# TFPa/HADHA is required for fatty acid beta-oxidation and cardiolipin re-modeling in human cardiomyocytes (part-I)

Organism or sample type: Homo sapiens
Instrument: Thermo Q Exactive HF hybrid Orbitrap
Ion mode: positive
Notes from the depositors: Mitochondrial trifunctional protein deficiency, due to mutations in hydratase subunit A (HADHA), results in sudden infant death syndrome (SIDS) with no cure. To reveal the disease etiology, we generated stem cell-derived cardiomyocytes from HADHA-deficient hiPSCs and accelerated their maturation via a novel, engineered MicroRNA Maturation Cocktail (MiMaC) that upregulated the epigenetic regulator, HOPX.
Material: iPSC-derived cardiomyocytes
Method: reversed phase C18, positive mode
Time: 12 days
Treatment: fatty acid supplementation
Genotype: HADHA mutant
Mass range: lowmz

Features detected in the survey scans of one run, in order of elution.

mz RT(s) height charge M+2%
327.2891 178 6.9e5 1 -
383.2558 178 4.1e5 - -
435.2692 178 3.7e5 1 -
497.2393 178 2.3e5 1 -
711.5748 178 1.2e6 1 12
156.1131 178 1.0e6 - -
129.1022 179 4.7e5 - -
456.4046 180 5.6e5 1 -
337.2712 180 3.4e5 - -
214.1053 180 2.9e5 - -
164.9299 180 2.2e5 - -
216.9226 181 3.1e5 - -
464.3160 181 2.3e5 1 -
667.4788 181 2.5e5 2 -
510.4364 181 2.3e5 - -
340.3937 182 2.7e5 - -
125.1073 182 2.3e5 - -
645.4655 182 2.2e5 2 -
164.9205 182 2.1e5 - -
339.2868 183 9.5e5 1 -
395.2766 183 4.5e5 1 -
466.4100 183 3.3e5 1 -
623.4525 183 2.9e5 2 -
422.3837 184 3.2e5 - -
317.1147 184 3.0e5 1 -
601.4392 184 2.8e5 2 -
683.3474 184 2.3e5 - -
455.3340 184 8.7e5 1 -
130.1614 184 2.8e5 - -
579.4261 184 2.4e5 2 -
163.1328 184 3.0e6 - -
214.1017 184 7.5e5 - -
431.3130 184 6.0e5 - -
214.0990 184 5.5e5 - -
226.9512 184 2.8e5 - -
141.0004 185 2.6e6 - -
352.2481 185 3.2e5 1 -
557.4126 185 2.7e5 2 -
535.4002 185 3.5e5 - -
236.1675 186 1.1e6 1 -
421.3189 186 3.8e5 - -
350.2541 186 3.5e5 - -
140.0681 186 2.5e5 - -
537.2092 186 2.5e5 - -
489.2798 186 1.5e6 - -
387.2792 186 4.1e5 - -
483.2627 186 4.1e5 - -
560.3996 186 3.8e5 - -
654.3315 187 3.6e5 - -
265.2524 187 2.3e5 - -
637.3051 187 1.4e6 1 -
214.0799 187 7.7e5 - -
724.4105 187 3.8e5 - -
472.3994 187 2.4e5 - -
479.2508 188 3.1e6 1 29
819.5955 188 2.8e6 1 13
443.3477 188 9.8e5 1 -
490.2828 188 4.9e5 - -
595.1679 188 2.4e5 - -
486.4146 188 7.4e5 1 -
500.4303 188 6.8e5 1 -
506.2699 188 3.5e5 - -
541.2473 188 2.4e5 - -
164.1362 189 3.8e5 - -
214.0739 189 3.1e5 - -
352.2480 190 3.8e5 1 -
317.1147 190 2.5e5 - -
226.9512 190 2.5e5 - -
131.1623 191 1.4e6 - -
401.3412 191 4.7e5 1 -
310.3103 191 2.6e6 1 -
380.2794 191 1.1e6 - -
164.9299 191 2.5e5 - -
717.4588 192 5.1e5 1 -
216.9226 192 3.9e5 - -
135.0837 192 3.5e5 - -
668.4647 192 2.8e5 1 -
435.3218 192 2.6e5 1 -
130.1613 192 2.5e5 - -
198.1766 192 2.4e5 - -
449.3987 192 2.8e5 1 -
489.3909 193 2.4e5 - -
129.1022 193 6.2e5 - -
576.4172 193 4.6e5 1 -
362.3415 193 3.6e5 - -
718.2537 193 2.9e5 - -
443.2682 193 2.4e5 - -
489.3126 194 1.6e6 1 -
156.1131 194 1.3e6 - -
397.2713 194 8.5e5 1 -
511.2941 194 5.9e5 1 -
449.2848 194 5.8e5 - -
506.3389 194 5.4e5 - -
371.2404 194 3.7e5 1 -
801.5756 194 3.1e5 1 -
791.5471 194 2.9e5 - -
534.3702 194 2.9e5 1 -
747.5920 194 2.4e5 1 -
341.3049 194 2.7e6 1 -
140.0681 194 5.7e5 - -
